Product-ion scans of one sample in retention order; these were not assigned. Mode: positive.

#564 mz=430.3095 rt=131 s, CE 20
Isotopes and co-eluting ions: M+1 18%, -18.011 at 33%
87.0474 10
89.0630 100
90.0666 7
101.0634 12
101.0991 5
103.0788 33
117.0953 7
119.0900 8
125.1002 11
133.0903 58
147.1055 18
161.1207 5
171.1062 14
177.1170 12
189.1167 8
191.1324 9
229.1488 98
235.1609 5
257.1804 34
399.2449 76
411.3022 14
412.3056 5
413.2815 58
414.2846 13
417.2563 12
428.2937 6
428.3295 7
430.3075 38

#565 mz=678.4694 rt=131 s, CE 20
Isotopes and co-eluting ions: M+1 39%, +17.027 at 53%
87.0476 15
87.0835 12
89.0628 100
101.0635 18
101.0990 16
103.0789 44
115.1151 12
117.0951 10
133.0903 84
145.1269 18
147.1064 50
159.1434 13
161.1221 12
177.1172 31
191.1333 30
205.1494 13
235.1597 14
338.3483 99
339.3523 37
663.4649 24
664.4660 10
675.4827 17
675.8106 14
675.9854 20
676.1464 23
676.4821 72
676.8099 10
678.4731 96

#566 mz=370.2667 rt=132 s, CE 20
67.0574 40
69.0732 44
79.0573 25
81.0363 29
81.0734 61
83.0891 26
89.0631 54
91.0575 32
93.0733 49
95.0894 82
99.0846 23
101.0632 51
103.0790 96
105.0734 37
107.0895 39
109.1050 28
113.0998 31
117.0734 29
117.0947 29
121.1051 31
131.0899 30
133.0900 32
139.1156 33
149.1012 33
151.0797 24
161.1230 35
353.2608 100
354.2638 26

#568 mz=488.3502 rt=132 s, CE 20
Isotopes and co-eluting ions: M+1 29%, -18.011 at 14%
87.0472 11
87.0844 4
89.0631 100
90.0673 4
101.0638 8
101.1004 6
103.0790 46
117.0592 4
117.0955 5
126.0963 6
129.0949 4
131.0744 5
133.0903 64
145.1267 4
147.1061 34
161.1221 6
177.1178 11
191.1326 11
205.1483 5
352.1378 8
471.3233 54
472.3289 11
473.3273 5
477.8372 5
478.8300 7
486.3369 5
486.3714 6
488.3506 91

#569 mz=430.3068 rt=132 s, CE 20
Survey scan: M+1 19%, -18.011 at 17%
87.0473 7
89.0629 100
90.0661 6
97.1049 5
101.0633 8
103.0791 33
119.0900 6
125.1001 13
133.0900 60
135.0851 4
143.0750 4
147.1065 21
171.1066 14
177.1178 9
189.1174 9
191.1317 9
205.1478 4
211.1377 7
229.1493 87
243.1650 6
257.1802 22
399.2444 59
411.3005 10
413.2809 69
414.2839 14
417.2558 10
428.2876 4
430.3082 46

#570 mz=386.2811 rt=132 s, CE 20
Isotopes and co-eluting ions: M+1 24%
69.0724 3
85.0684 5
87.0472 7
89.0631 100
90.0664 3
101.0638 11
101.0994 4
103.0790 28
117.0949 6
129.0940 4
133.0903 43
147.1062 21
161.1212 4
177.1170 14
191.1331 11
235.1590 5
253.1710 3
293.2007 4
311.2108 3
367.2784 7
369.2552 78
370.2594 16
371.2597 3
384.2618 3
386.2840 13

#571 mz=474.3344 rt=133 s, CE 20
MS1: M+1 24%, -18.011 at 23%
87.0475 10
87.0838 4
89.0631 100
101.0633 8
101.1003 6
103.0794 39
117.0951 8
129.0953 4
131.0759 5
133.0903 60
134.0936 6
147.1059 25
161.1215 7
177.1176 15
191.1328 8
205.1470 5
235.1606 4
437.3336 4
441.2920 6
455.3286 14
456.3306 4
457.3082 57
458.3091 14
459.3080 4
463.8263 4
472.3227 6
472.3576 19
474.3356 72

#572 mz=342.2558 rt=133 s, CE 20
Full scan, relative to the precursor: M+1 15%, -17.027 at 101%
69.0727 6
71.0517 4
85.0682 6
87.0473 10
89.0630 100
93.0735 6
95.0885 4
101.0633 12
103.0790 44
105.0738 6
133.0905 43
145.1058 4
147.1060 35
161.1226 6
191.1325 21
205.1486 8
249.1774 6
267.1871 4
325.2279 73
326.1699 7
326.2308 13

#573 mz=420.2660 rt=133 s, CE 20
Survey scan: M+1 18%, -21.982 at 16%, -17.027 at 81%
69.0726 8
89.0627 7
97.1054 2
101.0634 4
111.0478 5
125.0999 5
129.0587 8
133.0901 4
147.0679 2
157.0912 2
171.1066 14
171.1448 3
189.1173 10
215.1329 27
216.1376 3
229.1493 14
230.1504 3
239.1703 2
243.1656 4
257.1802 100
258.1849 14
259.1855 2
275.1918 7
385.2286 57
386.2332 14
403.2393 18
404.2417 4

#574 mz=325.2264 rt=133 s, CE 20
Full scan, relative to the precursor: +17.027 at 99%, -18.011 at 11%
67.0568 15
79.0570 31
81.0731 32
89.0631 52
91.0571 26
93.0740 27
95.0891 33
99.0839 12
101.0630 52
103.0798 18
105.0739 21
107.0895 18
115.0799 23
117.0737 23
117.0953 100
119.0891 21
121.1051 31
129.0736 33
131.0899 16
133.0897 25
143.0900 12
147.1207 14
155.0905 13
159.1205 13
171.1211 13
175.1383 13
309.2324 58
325.2218 47

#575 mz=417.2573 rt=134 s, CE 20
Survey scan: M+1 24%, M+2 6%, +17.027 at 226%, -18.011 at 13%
69.0729 9
89.0631 14
97.1053 3
101.0627 4
103.0790 6
111.0469 3
125.0998 8
129.0587 8
133.0907 7
143.0739 2
147.1071 3
157.0910 3
171.1065 11
171.1418 2
177.1162 2
189.1178 10
215.1329 23
229.1485 18
243.1647 2
257.1806 100
258.1835 5
275.1898 8
385.2284 53
386.2349 5
398.2882 4
399.2487 7
399.2655 7
403.2397 16

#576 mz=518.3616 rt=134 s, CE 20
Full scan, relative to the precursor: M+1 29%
87.0484 8
89.0631 100
101.0632 8
101.0999 7
103.0421 8
103.0790 41
114.0704 5
117.0586 6
117.0943 9
129.0959 5
131.0742 5
133.0903 68
134.0934 6
145.1264 6
147.1062 28
161.1218 8
177.1165 19
191.1321 9
205.1501 4
464.2896 7
499.3575 13
500.3594 4
501.3369 24
502.3388 9
503.4157 9
507.8497 7
516.3784 32
518.3627 83

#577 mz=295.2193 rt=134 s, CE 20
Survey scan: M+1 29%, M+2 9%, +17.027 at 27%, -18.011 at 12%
67.0572 18
69.0726 22
81.0729 38
87.0475 45
89.0630 100
93.0734 18
95.0885 35
101.0628 38
103.0792 71
147.1063 55
157.0543 24
277.2218 22
281.2013 54

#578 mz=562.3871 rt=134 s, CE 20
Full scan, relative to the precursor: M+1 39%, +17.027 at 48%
87.0474 13
89.0630 100
101.0627 14
101.0997 12
103.0428 9
103.0791 43
115.1150 6
117.0581 9
117.0955 9
129.0948 5
133.0901 93
134.0932 10
145.1259 8
147.1057 37
159.1434 6
161.1220 10
177.1166 22
191.1330 20
205.1487 7
228.2021 8
543.3820 12
545.3654 15
551.8805 6
559.3926 7
559.8879 11
560.4061 59
560.8859 6
562.3882 83

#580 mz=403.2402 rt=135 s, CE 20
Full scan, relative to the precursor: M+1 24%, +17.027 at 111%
69.0727 12
87.0477 6
89.0628 29
90.0656 7
97.1051 5
103.0793 25
104.0822 6
125.0993 8
129.0594 4
133.0908 10
143.0744 7
147.1068 11
171.1064 15
189.1166 10
201.1180 26
205.1498 5
215.1348 5
229.1488 27
243.1646 5
257.1805 100
258.1821 6
371.2127 20
383.2716 8
384.2730 25
385.2330 10
385.2771 7
389.2256 8
401.3017 7

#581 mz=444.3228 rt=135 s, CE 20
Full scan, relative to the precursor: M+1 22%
69.0726 7
87.0477 6
89.0630 100
90.0663 5
101.0633 11
101.0990 5
103.0420 4
103.0789 50
117.0953 4
125.1000 10
133.0903 46
147.1062 34
161.1218 10
171.1062 12
177.1172 7
189.1160 6
191.1324 14
205.1493 8
243.1640 7
249.1764 5
257.1801 32
293.2015 4
413.2602 27
427.2965 80
428.3000 17
431.2717 5
442.3068 4
444.3239 51

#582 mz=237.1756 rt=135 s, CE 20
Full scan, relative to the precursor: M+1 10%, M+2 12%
69.0365 10
87.0477 6
89.0625 8
101.0632 11
103.0795 12
113.0636 100
114.0667 10

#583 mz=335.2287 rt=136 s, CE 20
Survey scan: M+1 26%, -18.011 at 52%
67.0572 40
69.0726 97
71.0887 33
79.0571 34
81.0362 53
81.0729 68
83.0889 44
91.0572 33
93.0734 46
95.0891 96
97.0680 28
97.1047 46
105.0739 31
107.0529 54
107.0887 30
109.1047 48
117.0734 32
119.0886 32
121.0691 69
121.1050 37
133.1054 28
151.1163 93
161.1008 28
299.2070 54
317.2182 100
319.2324 54
319.3050 28
335.2274 83

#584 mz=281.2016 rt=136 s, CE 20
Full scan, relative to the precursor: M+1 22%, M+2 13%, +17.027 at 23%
67.0568 32
69.0724 23
81.0727 39
87.0469 15
89.0631 50
95.0884 30
101.0640 33
103.0788 30
109.1039 19
113.0642 100
133.0901 17
147.1049 14
149.0284 23

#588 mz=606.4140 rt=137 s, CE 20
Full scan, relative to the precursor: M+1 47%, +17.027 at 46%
87.0467 14
89.0629 100
90.0669 8
101.0638 14
101.1000 15
103.0430 10
103.0790 48
117.0588 11
117.0952 8
129.0962 8
131.1111 7
133.0900 91
134.0944 6
145.1271 9
147.1063 38
159.1430 8
161.1215 7
177.1171 32
191.1319 20
205.1487 11
235.1590 9
575.4809 7
587.4072 7
589.3909 10
603.4206 12
603.9182 16
604.4327 62
606.4153 73

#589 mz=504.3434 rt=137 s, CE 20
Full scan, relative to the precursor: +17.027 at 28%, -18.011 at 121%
87.0476 14
87.0829 8
89.0630 100
90.0654 5
101.0631 11
101.0999 6
103.0432 10
103.0791 47
117.0596 8
117.0950 7
129.0961 5
131.1108 6
133.0901 65
145.1265 5
147.1062 34
161.1229 7
177.1167 18
191.1328 9
205.1484 7
281.2533 5
485.3403 34
486.3453 12
487.3181 18
493.8380 6
498.8625 5
502.3661 58
504.3460 47

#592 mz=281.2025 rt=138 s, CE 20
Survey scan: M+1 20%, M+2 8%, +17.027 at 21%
67.0573 25
69.0723 15
81.0726 28
87.0469 16
89.0629 100
95.0886 32
101.0636 46
103.0786 47
109.1055 12
113.0638 69
115.0800 11
133.0908 38
147.1070 26
149.0281 17
267.1875 15

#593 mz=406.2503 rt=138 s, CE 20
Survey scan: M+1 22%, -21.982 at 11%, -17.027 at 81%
69.0726 9
87.0477 3
89.0630 4
97.1046 3
115.0428 12
125.0642 3
125.0998 9
143.0746 3
171.1062 11
189.1168 7
201.1177 24
202.1215 2
215.1341 2
229.1488 25
230.1524 3
239.1695 2
243.1637 9
257.1804 100
258.1836 17
275.1919 7
371.2124 24
372.2184 5
389.2243 9
390.2289 3

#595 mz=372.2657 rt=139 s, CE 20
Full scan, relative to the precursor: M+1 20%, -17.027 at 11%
67.0571 9
69.0726 8
81.0728 8
85.0688 6
87.0469 6
89.0630 100
90.0665 5
91.0580 6
93.0731 8
95.0891 15
101.0631 6
103.0794 19
105.0733 7
107.0893 7
109.1042 8
113.1002 6
119.0893 6
121.0687 6
133.0901 53
133.1052 7
147.1067 11
161.1207 7
177.1176 12
191.1334 11
353.2590 9
355.2390 65
356.2418 13
372.2665 10

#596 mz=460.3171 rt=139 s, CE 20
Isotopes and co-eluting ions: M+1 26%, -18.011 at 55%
69.0728 4
87.0474 2
89.0631 23
97.1052 3
101.0638 2
103.0789 9
125.0998 9
133.0905 13
147.1060 6
171.1063 23
177.1179 4
189.1175 9
239.1701 5
257.1806 64
258.1841 7
427.2763 100
428.2799 22
441.3104 5
442.3168 2
443.2924 10
445.2876 26
446.2907 5
458.3403 5
460.3187 14

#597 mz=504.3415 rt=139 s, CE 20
87.0470 12
89.0633 100
101.0646 8
103.0433 6
103.0786 29
114.0696 6
115.1160 5
117.0581 6
117.0944 8
131.0744 5
133.0903 75
147.1061 29
161.1222 5
177.1174 17
191.1331 8
205.1495 5
257.1815 5
467.3842 5
485.3422 23
486.3447 8
487.3197 18
488.3245 5
502.3661 47
504.3461 55

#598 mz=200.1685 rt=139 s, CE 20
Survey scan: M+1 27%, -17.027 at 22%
67.0566 43
69.0732 26
81.0733 75
95.0888 100

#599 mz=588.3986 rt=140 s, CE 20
85.0682 8
87.0477 22
87.0837 8
89.0630 99
101.0636 17
101.0995 16
103.0427 34
103.0792 51
115.1160 9
117.0583 43
117.0945 13
131.0753 12
131.1107 7
133.0906 76
145.1282 14
147.1063 33
159.1427 13
161.1225 7
177.1172 24
191.1318 19
205.1483 9
235.1588 8
249.1759 7
571.3774 10
573.3909 11
579.9016 11
580.4000 7
588.4072 100

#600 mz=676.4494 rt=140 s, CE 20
73.0680 9
85.0675 7
87.0476 16
87.0837 13
89.0628 100
101.0634 16
101.1004 15
103.0430 26
103.0791 49
115.1155 11
117.0589 30
117.0946 11
129.0947 10
131.0750 8
131.1119 9
133.0904 76
145.1273 16
147.1063 44
159.1428 8
161.1225 14
175.1014 7
177.1176 25
191.1341 20
205.1488 13
235.1608 10
338.3480 30
663.4645 16
674.4864 10

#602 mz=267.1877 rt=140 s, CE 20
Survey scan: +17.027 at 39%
89.0634 100
98.9879 73
101.0636 66
103.0788 33
117.0944 57
133.0916 44
251.1905 29

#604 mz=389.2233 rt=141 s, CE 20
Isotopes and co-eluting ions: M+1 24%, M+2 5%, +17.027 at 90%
69.0728 12
87.0474 7
89.0628 44
90.0657 16
103.0793 22
104.0830 6
111.0475 6
115.0429 9
125.0998 17
133.0904 23
134.0936 8
147.1055 15
148.1099 8
171.1068 14
177.1186 9
187.1018 36
189.1174 9
201.1186 10
215.1337 9
229.1488 94
243.1646 14
257.1801 64
357.1983 25
369.2549 9
370.2581 45
371.2602 14
375.2092 8
376.2666 100

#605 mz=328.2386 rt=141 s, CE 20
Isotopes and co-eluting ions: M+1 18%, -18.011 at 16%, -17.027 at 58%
85.0678 3
87.0477 3
89.0630 100
90.0659 4
93.0736 4
95.0888 3
101.0631 5
103.0792 16
105.0731 3
107.0734 3
117.0952 7
121.1051 2
133.0903 46
134.0946 3
147.1059 19
177.1166 14
191.1329 5
195.1281 3
209.1435 4
235.1593 5
253.1701 5
309.2344 4
311.2126 50
312.2166 6
326.2265 2

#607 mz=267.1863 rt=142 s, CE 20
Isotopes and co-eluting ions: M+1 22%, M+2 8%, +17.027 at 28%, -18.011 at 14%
89.0629 100
98.9869 54
101.0629 47
117.0946 96
133.0905 75
230.1538 34

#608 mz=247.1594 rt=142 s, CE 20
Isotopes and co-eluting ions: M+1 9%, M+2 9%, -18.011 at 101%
69.0726 100
97.0682 34
143.0741 83
229.1484 50

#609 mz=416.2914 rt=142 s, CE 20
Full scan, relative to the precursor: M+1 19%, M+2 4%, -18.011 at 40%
69.0729 5
87.0472 9
89.0631 100
90.0663 6
97.1045 3
101.0635 5
103.0790 18
111.0471 3
125.1001 8
129.0592 4
133.0898 51
134.0944 4
147.1061 11
171.1059 8
177.1168 15
189.1187 5
191.1333 6
215.1342 13
229.1481 9
235.1586 4
257.1804 66
275.1900 5
385.2274 31
397.2885 7
399.2655 64
400.2699 14
403.2382 9
416.2918 30

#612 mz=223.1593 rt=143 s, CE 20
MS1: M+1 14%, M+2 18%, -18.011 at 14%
81.0726 25
89.0628 100
93.0726 28
101.0631 22

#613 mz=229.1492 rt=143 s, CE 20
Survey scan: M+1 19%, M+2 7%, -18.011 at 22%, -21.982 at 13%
67.0569 41
69.0723 30
79.0569 15
81.0728 49
83.0886 38
93.0727 12
95.0890 100
96.0921 9
97.0677 13
97.1048 22
105.0731 8
107.0895 12
109.1047 53
111.0843 8
119.0885 11
121.1049 9
133.1065 12
151.1159 8
151.1522 9
175.1529 18
193.1639 14

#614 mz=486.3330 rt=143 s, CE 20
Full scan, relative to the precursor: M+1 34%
87.0474 13
89.0630 100
101.0636 9
101.0996 14
103.0427 33
103.0792 40
114.0700 6
117.0581 51
117.0953 7
129.0937 7
131.0737 14
133.0902 52
145.1263 9
147.1058 23
159.1430 8
177.1173 11
191.1317 10
403.3625 9
431.3566 7
449.3683 8
469.3066 23
470.3101 8
471.3210 27
472.2947 8
477.8212 11
480.8078 15
481.3091 7
486.3333 50

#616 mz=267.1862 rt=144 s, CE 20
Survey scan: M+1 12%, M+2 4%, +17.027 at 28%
69.0727 18
87.0468 17
89.0629 100
98.9878 30
101.0634 28
103.0794 20
117.0954 26
133.0902 44

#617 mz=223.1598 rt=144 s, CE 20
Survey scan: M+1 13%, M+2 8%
67.0564 35
81.0723 34
89.0629 100
91.0570 51
95.0890 40
101.0630 51
103.0791 47

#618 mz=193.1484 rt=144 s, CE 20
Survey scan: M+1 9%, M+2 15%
91.0578 100

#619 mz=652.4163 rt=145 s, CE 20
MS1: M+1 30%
85.0688 5
87.0474 11
87.0835 12
89.0629 100
90.0663 5
101.0630 7
101.0995 7
103.0424 14
103.0792 24
114.0697 5
117.0583 7
117.0943 7
131.0740 8
133.0901 78
134.0926 5
145.1261 7
147.1064 20
159.1443 6
161.1223 6
177.1175 34
191.1334 14
205.1495 6
221.1442 9
635.3929 21
636.3918 7
649.4673 5
650.4418 23
652.4219 83

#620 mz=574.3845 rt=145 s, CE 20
87.0468 11
87.0837 9
89.0628 87
101.0629 15
101.1000 12
103.0427 65
103.0790 38
115.1149 7
117.0585 76
117.0946 9
129.0945 8
133.0900 63
145.1266 9
147.0686 10
147.1052 31
161.0867 10
161.1222 14
175.1011 10
177.1177 23
191.1326 14
205.1114 7
205.1494 9
219.1274 8
557.3582 17
559.3776 9
559.4753 7
565.8790 8
574.3889 100

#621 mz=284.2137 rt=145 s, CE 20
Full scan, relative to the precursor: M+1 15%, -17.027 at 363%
87.0480 6
89.0630 100
90.0667 5
95.0889 4
101.0624 3
103.0793 27
107.0749 4
133.0901 50
134.0934 5
147.1064 25
165.1174 3
191.1328 12
209.1435 6
267.1854 35
268.1897 4

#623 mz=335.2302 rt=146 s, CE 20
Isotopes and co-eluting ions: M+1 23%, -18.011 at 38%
67.0571 23
69.0732 42
79.0572 23
81.0364 42
81.0731 36
83.0887 22
91.0586 18
93.0731 30
95.0527 31
95.0884 25
97.1045 25
105.0738 21
107.0530 30
107.0894 17
109.0679 16
119.0889 19
121.0688 82
123.1212 16
133.1054 16
149.0633 18
151.1163 59
161.1007 16
163.0797 15
177.0961 21
299.2078 24
317.2172 53
319.2314 17
335.2275 100

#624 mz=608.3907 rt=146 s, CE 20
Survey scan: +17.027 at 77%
73.0679 5
87.0470 12
87.0845 5
89.0628 100
101.0633 9
101.0996 5
103.0421 17
103.0795 20
117.0582 9
129.0950 7
131.0742 5
133.0901 93
147.1056 14
151.0798 8
177.1168 40
178.1191 5
191.1327 9
205.1475 7
221.1432 9
279.2379 7
417.3777 7
575.4737 9
577.4898 8
591.3638 22
592.3667 6
605.4045 5
606.4119 26
608.3949 100

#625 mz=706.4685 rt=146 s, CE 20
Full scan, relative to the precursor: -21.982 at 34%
73.0313 8
73.0673 10
87.0472 11
87.0831 16
89.0630 98
101.0632 12
101.1001 17
103.0423 32
103.0788 47
117.0581 30
117.0962 12
129.0960 9
133.0901 85
145.1262 11
147.0699 10
147.1060 48
159.1424 12
161.0854 10
161.1216 11
177.1153 27
191.1320 21
205.1495 16
221.1426 8
235.1606 10
704.2555 11
704.5012 32
704.8323 9
706.4688 100

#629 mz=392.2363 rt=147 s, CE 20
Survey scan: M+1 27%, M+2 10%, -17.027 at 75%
69.0724 15
87.0836 4
97.1053 5
101.0268 4
101.0639 5
111.0474 4
125.0633 6
125.1003 7
129.0589 5
143.0745 8
157.0901 6
171.1062 9
187.1013 28
189.1165 5
201.1167 5
215.1325 10
229.1488 93
230.1532 13
243.1648 23
247.1566 4
257.1801 53
258.1838 12
357.1982 25
358.2046 3
375.2079 11
376.2660 100
377.2689 27
378.2711 4

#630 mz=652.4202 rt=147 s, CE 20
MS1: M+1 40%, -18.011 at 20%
85.0677 4
87.0475 8
87.0839 5
89.0629 75
101.0630 7
101.0993 5
103.0425 7
103.0795 16
117.0591 6
117.0946 7
129.0964 4
131.0748 6
133.0902 74
134.0930 5
145.1272 5
147.1061 14
161.1213 6
175.1021 4
177.1175 28
191.1336 10
205.1483 5
221.1432 5
309.1957 4
635.3944 23
636.3976 10
637.3983 4
650.4387 12
652.4219 100

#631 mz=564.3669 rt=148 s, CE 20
87.0474 11
89.0630 79
101.0627 4
103.0424 14
103.0791 12
117.0576 8
131.0746 5
133.0902 73
134.0938 5
147.1063 11
175.1002 4
177.1166 25
191.1305 3
221.1432 4
547.3391 25
548.3452 7
561.3780 4
562.3876 22
564.3679 100

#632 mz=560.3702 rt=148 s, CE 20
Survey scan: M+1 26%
87.0471 13
89.0629 84
101.0626 15
101.0996 6
103.0426 71
103.0787 29
117.0584 51
117.0947 6
131.0744 7
133.0900 74
147.0697 6
147.1059 20
161.0849 7
161.1217 6
177.1164 23
191.1333 10
205.1120 7
299.2666 6
523.4418 5
543.3463 17
544.3494 5
545.3506 5
547.3413 13
558.3973 8
560.3716 100

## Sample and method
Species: Homo sapiens
MS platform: Bruker Impact II QqTOF
Run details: clinical group: compensated NAFLD-related cirrhosis; method: HILIC; SeQuant ZIC-pHILIC Column; Bruker Impact II QqTOF; material: serum; chromatography: HILIC; SeQuant ZIC-pHILIC Column
Project: Cirrhosis-related metabolomics study
Accession: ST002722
